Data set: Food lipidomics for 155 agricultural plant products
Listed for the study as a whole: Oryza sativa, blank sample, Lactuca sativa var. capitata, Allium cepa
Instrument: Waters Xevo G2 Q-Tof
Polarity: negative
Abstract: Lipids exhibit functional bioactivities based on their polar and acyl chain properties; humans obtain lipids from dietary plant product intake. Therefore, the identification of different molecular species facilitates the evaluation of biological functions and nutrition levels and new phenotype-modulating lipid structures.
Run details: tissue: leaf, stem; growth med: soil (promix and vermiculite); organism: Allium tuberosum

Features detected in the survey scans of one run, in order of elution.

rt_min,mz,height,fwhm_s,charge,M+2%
3.31,857.534,3.4e2,3,-,-
3.31,320.722,3.2e2,2,-,-
3.31,805.511,2.3e2,2,-,-
3.31,144.883,3.6e2,2,-,-
3.31,255.823,3.2e2,2,-,-
3.31,863.433,2.9e2,2,-,-
3.31,620.425,2.7e2,2,-,-
3.32,691.427,2.2e2,2,-,-
3.32,670.457,2.1e2,5,-,-
3.33,671.470,7.5e2,3,-,-
3.33,402.166,4.2e2,2,-,-
3.33,693.457,3.9e2,4,-,-
3.33,715.458,3.1e2,2,1,-
3.33,383.190,7.1e2,1,-,-
3.33,803.481,5.0e2,5,-,-
3.33,384.194,4.4e2,2,-,-
3.33,257.820,3.3e2,3,-,-
3.33,715.467,2.7e2,3,-,-
3.33,433.335,5.1e2,3,1,-
3.33,221.845,4.4e2,2,-,-
3.33,430.368,2.9e2,2,-,-
3.34,1013.552,4.2e2,1,-,-
3.34,912.602,3.5e2,1,-,-
3.34,320.716,3.3e2,6,-,-
3.34,101.933,3.2e2,6,-,-
3.34,144.926,2.1e2,6,-,-
3.34,928.590,2.1e2,2,-,-
3.35,199.799,3.7e2,6,-,-
3.37,979.559,6.1e2,4,-,-
3.37,844.516,6.0e2,4,-,-
3.37,671.460,4.6e2,8,-,-
3.37,982.407,3.4e2,5,-,-
3.37,727.463,2.9e2,7,-,-
3.38,968.560,6.4e2,6,-,-
3.38,907.477,5.5e2,5,-,-
3.38,392.320,5.4e2,10,-,-
3.38,857.522,5.4e2,6,-,-
3.38,614.413,4.1e2,7,-,-
3.38,636.462,2.7e2,5,-,-
3.42,148.048,2.5e2,7,-,-
3.43,827.496,8.1e2,4,-,-
3.43,738.278,2.6e2,3,-,-
3.45,866.531,8.2e2,4,-,-
3.45,945.524,5.2e2,4,-,-
3.46,801.546,7.8e2,4,-,-
3.51,766.477,6.4e2,5,-,-
3.51,142.880,2.6e2,7,-,-
3.55,885.355,7.1e2,9,-,-
3.55,804.499,3.7e2,7,-,-
3.55,123.055,3.1e2,14,-,-
3.55,144.884,2.1e2,14,-,-
3.58,322.714,3.4e2,22,-,-
3.61,320.721,5.0e2,16,-,-
3.61,887.372,4.1e2,25,-,-
3.64,109.040,6.9e2,13,-,-
3.64,693.454,3.0e2,11,-,-
3.67,100.935,6.4e2,14,-,-
3.67,669.453,6.2e2,5,1,-
3.67,1451.949,5.6e2,7,-,-
3.70,973.560,4.1e2,11,-,-
3.76,863.540,4.4e2,5,-,-
3.82,963.597,7.4e2,10,-,-
3.82,786.520,6.4e2,10,-,-
3.86,797.538,6.4e2,10,-,-
3.86,847.541,5.5e2,12,-,-
3.86,142.883,2.1e2,41,-,-
3.89,874.548,3.3e2,12,-,-
3.89,772.524,2.3e2,18,-,-
3.93,100.933,7.0e2,19,-,-
3.99,709.489,7.9e2,8,-,-
3.99,767.537,7.9e2,8,-,-
3.99,1578.095,4.3e2,8,-,-
3.99,1465.026,2.6e2,15,-,-
4.02,701.494,6.1e2,9,-,-
4.02,1526.078,5.6e2,12,-,-
4.02,144.881,3.4e2,46,-,-
4.09,830.572,5.6e2,12,-,-
4.09,322.717,5.2e2,9,-,-
4.11,988.641,7.9e2,12,-,-
4.14,917.541,3.5e2,13,-,-
4.15,806.547,5.0e2,6,-,-
4.15,662.494,2.0e2,9,-,-
4.17,1581.133,6.7e2,7,-,-
4.20,182.835,3.8e2,7,-,-
4.20,1506.083,2.0e2,12,-,-
4.23,937.541,8.2e2,7,-,-
4.26,977.617,4.3e2,10,-,-
4.29,1586.136,4.1e2,8,1,-
4.31,1498.085,7.1e2,13,1,56
4.31,980.608,6.0e2,9,-,-
4.31,463.380,5.8e2,13,-,-
4.31,845.570,4.7e2,6,-,-
4.31,1520.110,2.6e2,12,-,-
4.33,671.462,7.1e2,6,-,-
4.33,841.569,7.0e2,20,-,-
4.33,874.587,4.9e2,7,-,-
4.33,868.594,2.5e2,12,-,-
4.35,916.540,3.1e2,14,-,-
4.35,769.546,2.7e2,11,-,-
4.37,1471.087,2.9e2,5,-,-
4.39,136.052,2.4e2,5,-,-
4.41,939.518,8.1e2,7,-,-
4.41,976.521,3.6e2,14,-,-
4.41,943.632,3.3e2,5,-,-
4.41,320.718,2.9e2,19,-,-
4.43,1318.910,7.2e2,4,-,-
4.43,197.809,5.3e2,7,-,-
4.46,1051.442,7.7e2,5,1,-
4.46,983.497,7.2e2,9,-,-
4.46,717.538,6.5e2,10,-,-
4.46,1008.542,3.2e2,5,-,-
4.46,134.895,2.9e2,5,-,-
4.46,142.882,2.7e2,4,-,-
4.47,1094.398,4.5e2,5,-,-
4.49,1019.516,7.5e2,8,-,-
4.49,195.808,5.3e2,5,-,-
4.51,994.523,5.0e2,9,-,-
4.51,1021.511,4.5e2,9,-,-
4.51,432.392,3.9e2,5,-,-
4.51,982.524,3.4e2,10,-,-
4.53,1014.541,3.0e2,5,-,-
4.53,969.678,2.7e2,6,-,-
4.53,794.556,2.4e2,10,-,-
4.55,939.541,7.8e2,5,-,-
4.55,841.583,3.4e2,4,-,-
4.55,142.885,3.1e2,4,-,-
4.57,852.600,3.1e2,8,-,-
4.59,800.544,4.5e2,8,-,-
4.59,448.392,2.3e2,5,-,-
4.60,1528.129,6.5e2,4,-,-
4.60,1015.658,5.9e2,4,-,-
4.60,851.578,4.6e2,7,-,-
4.60,123.059,2.1e2,5,-,-
4.61,842.581,6.5e2,5,-,-
4.61,955.618,5.3e2,4,-,-
4.61,601.479,3.7e2,2,-,-
4.63,732.594,7.2e2,5,-,-
4.63,696.467,4.2e2,11,-,-
4.63,873.609,3.1e2,7,1,-
4.64,758.494,7.7e2,6,-,-
4.64,847.581,5.9e2,6,1,-
4.64,714.507,4.9e2,7,1,-
4.64,898.591,4.3e2,4,-,-
4.64,144.885,3.6e2,6,-,-
4.64,916.555,2.0e2,10,-,-
4.66,792.532,7.6e2,4,-,-
4.66,770.574,5.8e2,7,-,-
4.66,819.580,3.4e2,3,-,-
4.66,322.711,3.3e2,6,-,-
4.66,142.881,2.3e2,5,-,-
4.66,822.569,6.0e2,7,-,-
4.66,571.496,4.9e2,4,-,-
4.66,598.517,3.7e2,6,-,-
4.66,696.512,3.5e2,5,-,-
4.66,846.589,2.1e2,8,-,-
4.67,882.571,4.8e2,13,-,-
4.67,771.568,4.5e2,4,1,-
4.67,824.551,3.7e2,6,-,-
4.67,883.558,2.5e2,8,-,-
4.68,868.612,5.0e2,4,-,-
4.68,857.620,4.8e2,5,-,-
4.68,843.590,3.5e2,5,-,-
4.68,899.587,3.0e2,10,-,-
4.70,1273.879,4.0e2,4,-,-
4.70,995.531,3.5e2,6,-,-
4.70,1011.526,2.8e2,2,-,-
4.70,981.519,2.4e2,6,-,-
4.71,1004.548,5.8e2,5,-,-
4.71,1005.472,5.0e2,4,-,-
4.71,1001.535,5.0e2,3,-,-
4.71,994.540,3.6e2,4,-,-
4.72,1019.517,4.1e2,6,-,-
4.72,847.583,3.5e2,5,-,-
4.72,1012.549,2.9e2,7,-,-
4.73,992.497,3.3e2,6,-,-
4.73,842.598,3.3e2,6,-,-
4.73,447.390,2.2e2,6,-,-
4.75,195.813,5.6e2,6,-,-
4.75,219.847,3.8e2,8,-,-
4.75,1036.535,3.0e2,5,-,-
4.75,1021.503,2.6e2,3,-,-
4.75,136.046,2.0e2,10,-,-
4.76,821.568,3.7e2,5,-,-
4.77,770.570,3.0e2,2,-,-
4.77,516.453,2.0e2,4,-,-
4.78,714.503,6.3e2,2,-,-
4.78,976.621,4.5e2,4,-,-
4.78,102.935,3.1e2,5,-,-
4.78,1329.842,2.2e2,4,-,-
4.78,818.574,7.4e2,4,-,-
4.78,765.629,5.0e2,2,-,-
4.78,845.578,4.8e2,3,1,-
4.78,714.516,3.8e2,6,-,-
4.78,833.611,2.4e2,4,-,-
4.79,515.447,6.8e2,5,-,-
4.79,874.674,2.1e2,3,-,-
4.80,899.652,6.9e2,5,-,-
4.80,992.508,2.8e2,3,-,-
4.81,898.676,7.5e2,3,-,-
4.81,914.586,4.4e2,3,-,-
4.81,854.614,4.2e2,3,-,-
4.81,144.882,3.3e2,3,-,-
4.81,871.590,2.9e2,4,-,-
4.81,1375.822,2.5e2,2,-,-
4.82,928.639,6.3e2,3,1,-
4.82,769.544,5.9e2,3,-,-
4.82,695.475,5.8e2,9,-,-
4.82,770.560,5.0e2,3,-,-
4.82,994.501,3.2e2,3,-,-
4.82,756.557,2.4e2,5,-,-
4.82,915.631,2.3e2,4,-,-
4.82,847.573,7.0e2,3,-,-
4.82,971.534,4.1e2,3,-,-
4.82,846.588,3.8e2,5,-,-
4.82,904.646,3.4e2,7,-,-
4.83,932.585,3.3e2,5,-,-
4.83,661.503,2.5e2,5,-,-
4.83,221.844,2.2e2,3,-,-
4.84,794.534,7.0e2,4,-,-
4.84,854.510,3.0e2,5,-,-
4.84,825.547,2.7e2,5,-,-
4.84,174.958,2.1e2,3,-,-
4.85,820.567,7.2e2,2,-,-
4.85,693.451,2.4e2,8,-,-
4.86,195.813,3.2e2,5,-,-
4.86,814.562,5.5e2,3,-,-
4.86,1017.679,5.3e2,2,-,-
4.86,817.571,3.6e2,2,-,-
4.86,1014.516,3.1e2,4,-,-
4.86,672.469,3.0e2,2,-,-
4.86,1555.226,2.3e2,2,-,-
4.87,603.497,6.8e2,3,-,-
4.87,779.619,3.3e2,3,-,-
4.87,859.646,2.4e2,2,-,-
4.88,1111.491,3.3e2,3,-,-
4.88,822.553,2.1e2,2,-,-
4.88,874.588,5.5e2,4,1,-
4.88,144.924,2.6e2,2,-,-
4.88,187.942,2.3e2,7,-,-
4.88,763.484,2.0e2,3,-,-
4.89,953.508,7.7e2,2,-,-
4.89,742.539,4.2e2,2,-,-
4.89,101.937,3.3e2,2,-,-
4.89,826.570,5.7e2,3,-,-
4.89,878.545,5.5e2,1,-,-
4.89,604.502,2.9e2,2,-,-
4.89,824.553,2.6e2,5,-,-
4.89,849.607,2.4e2,3,-,-
4.90,877.617,4.5e2,2,-,-
4.90,1229.780,4.5e2,2,-,-
4.90,1266.737,2.8e2,2,-,-
4.90,697.484,2.7e2,5,-,-
4.90,764.609,2.6e2,2,-,-
4.90,1326.765,5.0e2,2,-,-
4.90,765.629,4.5e2,2,-,-
4.90,759.616,3.4e2,2,-,-
4.90,1049.491,2.9e2,3,-,-
4.90,792.536,2.1e2,3,-,-
4.91,1011.547,7.0e2,2,1,-
4.91,858.617,5.4e2,8,-,-
4.91,972.587,2.6e2,3,-,-
4.91,988.498,2.3e2,4,-,-
4.91,886.644,3.4e2,2,-,-
4.91,1204.757,7.5e2,4,1,26
4.91,844.615,7.0e2,3,-,-
4.91,987.508,3.7e2,4,-,-
4.91,929.671,2.8e2,3,-,-
4.91,696.468,2.7e2,1,-,-
4.92,859.619,8.1e2,2,-,-
4.92,1230.783,5.3e2,3,-,-
4.92,843.571,4.9e2,2,-,-
4.92,742.551,3.4e2,5,-,-
4.92,946.581,3.0e2,2,-,-
4.92,801.548,2.6e2,2,-,-
4.92,844.535,2.1e2,2,-,-
4.92,134.033,2.0e2,2,-,-
4.92,123.058,4.1e2,2,-,-
4.92,106.041,3.2e2,2,-,-
4.93,912.670,6.2e2,5,-,-
4.93,814.574,3.5e2,2,-,-
4.93,815.557,3.3e2,3,-,-
4.93,144.923,3.3e2,2,-,-
4.93,829.580,4.3e2,4,-,-
4.93,476.425,3.7e2,3,-,-
4.93,144.883,2.9e2,3,-,-
4.94,788.611,5.3e2,3,-,-
4.95,999.519,8.1e2,4,-,-
4.95,766.626,2.4e2,5,-,-
4.95,1014.519,4.2e2,3,-,-
4.95,544.502,4.1e2,1,-,-
4.95,800.543,3.9e2,3,-,-
4.95,956.615,3.2e2,3,-,-
4.95,797.614,3.1e2,6,1,-
4.95,805.573,3.0e2,2,-,-
4.95,219.949,2.3e2,2,-,-
4.95,862.669,2.2e2,3,-,-
4.95,758.595,2.1e2,3,-,-
4.95,896.559,2.0e2,3,-,-
4.96,144.881,5.0e2,3,-,-
4.96,322.713,2.7e2,4,-,-
4.96,843.631,5.2e2,3,-,-
4.96,381.378,3.3e2,3,-,-
4.96,1229.779,3.2e2,1,-,-
4.96,871.571,2.0e2,2,-,-
4.97,671.470,7.6e2,5,1,-
4.97,1011.537,4.6e2,3,-,-
4.97,546.422,3.2e2,2,-,-
4.97,767.563,3.0e2,3,-,-
4.97,789.615,2.9e2,4,-,-
4.97,320.716,2.9e2,3,-,-
4.97,820.563,2.2e2,2,-,-
4.97,788.621,5.6e2,3,-,-
4.97,857.623,4.7e2,2,-,-
4.97,973.526,3.4e2,1,-,-
4.97,1213.812,5.6e2,2,-,-
4.97,986.499,4.7e2,3,-,-
4.97,1021.495,3.1e2,2,-,-
4.97,696.470,2.9e2,2,-,-
4.98,669.448,5.2e2,3,-,-
4.98,781.614,2.5e2,2,-,-
4.98,693.452,2.5e2,4,-,-
4.99,853.610,7.0e2,2,1,-
4.99,955.518,5.1e2,2,-,-
4.99,578.479,4.1e2,3,-,-
4.99,983.554,3.1e2,2,-,-
4.99,1084.503,4.5e2,3,-,-
4.99,801.555,2.6e2,2,-,-
5.00,195.812,5.7e2,7,-,-
5.00,101.935,6.0e2,1,-,-
5.00,843.580,4.9e2,2,-,-
5.00,988.651,3.7e2,2,-,-
5.00,777.613,2.6e2,3,-,-
5.00,974.501,2.0e2,2,-,-
5.00,580.480,2.0e2,4,-,-
5.00,857.609,4.6e2,2,-,-
5.00,981.538,4.6e2,2,-,-
5.00,1022.552,2.9e2,2,-,-
5.00,821.575,2.8e2,2,1,-
5.00,913.678,2.5e2,2,-,-
5.01,803.568,6.8e2,4,-,-
5.01,828.570,5.3e2,8,-,-
5.01,834.608,4.2e2,1,-,-
5.01,544.504,3.6e2,2,-,-
5.01,825.552,3.2e2,4,-,-
5.01,142.883,3.2e2,4,-,-
5.01,1113.511,3.0e2,2,-,-
5.01,801.542,2.8e2,2,-,-
5.01,1021.486,2.7e2,2,-,-
5.01,1011.555,5.0e2,3,-,-
5.01,1013.548,2.2e2,3,-,-
5.02,999.523,8.1e2,4,-,-
5.02,866.636,7.6e2,2,-,-
5.02,989.659,6.3e2,3,-,-
5.02,829.655,5.3e2,4,-,-
5.02,892.652,4.3e2,1,-,-
5.02,767.556,3.1e2,2,-,-
5.02,854.593,6.2e2,3,-,-
5.02,762.632,4.0e2,5,-,-
5.02,995.523,3.7e2,1,-,-
5.02,1068.520,3.4e2,4,-,-
5.02,861.561,2.8e2,2,-,-
5.02,615.495,2.6e2,2,-,-
5.03,926.621,7.2e2,3,-,-
5.03,669.454,5.4e2,4,-,-
5.03,1067.503,5.1e2,2,-,-
5.03,320.722,3.5e2,3,-,-
5.03,912.695,2.9e2,2,-,-
5.03,1022.481,2.6e2,3,-,-
5.03,833.624,4.5e2,2,-,-
5.03,973.521,3.8e2,4,-,-
5.03,322.719,2.8e2,3,-,-
5.03,805.584,2.7e2,4,-,-
5.03,982.518,7.4e2,3,-,-
5.03,956.536,6.7e2,3,-,-
5.03,604.499,5.9e2,3,-,-
5.03,800.551,3.7e2,4,-,-
5.03,870.522,2.4e2,2,-,-
5.04,826.556,5.4e2,4,-,-
5.04,1015.504,4.4e2,2,-,-
5.04,988.514,4.3e2,6,-,-
5.04,960.513,3.8e2,3,-,-
5.04,987.500,3.5e2,5,-,-
5.04,693.456,2.4e2,3,-,-
5.04,820.559,2.2e2,2,-,-
5.04,926.632,7.5e2,2,-,-
5.04,982.530,5.2e2,3,-,-
5.04,144.881,5.1e2,2,-,-
5.05,503.413,7.2e2,3,-,-
5.05,868.534,5.9e2,2,1,-
5.05,1013.562,3.6e2,3,-,-
5.05,134.894,2.7e2,3,-,-
5.05,182.838,2.4e2,3,-,-
5.06,944.501,6.1e2,3,-,-
5.06,988.646,4.1e2,2,-,-
5.06,833.523,3.4e2,2,-,-
5.06,1008.544,2.5e2,5,-,-
5.06,1000.528,6.1e2,3,-,-
5.06,1111.516,3.7e2,3,-,-
5.06,958.530,2.8e2,5,-,-
5.06,1004.726,2.2e2,3,-,-
